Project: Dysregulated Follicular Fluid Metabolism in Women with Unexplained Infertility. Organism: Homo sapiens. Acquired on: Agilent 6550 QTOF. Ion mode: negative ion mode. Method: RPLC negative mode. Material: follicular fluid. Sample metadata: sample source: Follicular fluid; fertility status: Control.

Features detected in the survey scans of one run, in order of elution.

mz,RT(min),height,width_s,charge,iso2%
242.9828,4.11,1.2e3,15,-,-
232.9792,4.11,9.0e2,36,-,-
216.9843,4.11,9.0e2,25,-,-
232.9210,4.11,8.0e2,35,-,-
191.1024,4.11,7.5e2,11,-,-
316.9953,4.11,6.2e2,9,-,-
179.0657,4.11,6.1e2,35,-,-
299.8194,4.11,5.7e2,46,-,-
378.9777,4.11,5.3e2,6,-,-
312.9816,4.11,5.2e2,12,-,-
384.9845,4.11,5.1e2,11,-,-
171.0140,4.11,4.4e2,36,-,-
228.8423,4.11,4.2e2,10,-,-
313.0051,4.11,4.1e2,18,-,-
234.9964,4.11,3.5e2,14,-,-
228.9849,4.13,8.8e2,25,-,-
268.9819,4.13,8.5e2,40,-,-
314.9826,4.13,7.6e2,16,-,-
284.9898,4.13,6.0e2,30,-,-
221.1140,4.13,5.9e2,12,-,-
392.9818,4.13,4.7e2,15,-,-
290.9834,4.15,6.0e2,20,-,-
208.8402,4.15,4.3e2,31,-,-
416.9848,4.15,4.3e2,13,-,-
196.9998,4.15,4.2e2,13,-,-
304.9787,4.16,1.0e3,12,-,-
229.0482,4.16,7.3e2,22,-,-
184.9415,4.16,5.7e2,19,-,-
168.9860,4.16,5.0e2,64,-,-
198.8024,4.18,3.5e3,419,-,-
209.0882,4.18,1.0e3,24,-,-
162.9933,4.18,6.6e2,20,-,-
144.0628,4.20,1.0e3,22,-,-
125.8696,4.20,9.9e2,12,-,-
173.8367,4.20,9.0e2,43,-,-
305.0408,4.20,7.3e2,26,-,-
127.8663,4.20,7.2e2,32,-,-
232.9263,4.20,6.3e2,12,-,-
186.1160,4.20,5.8e2,27,-,-
142.9458,4.20,5.7e2,26,-,-
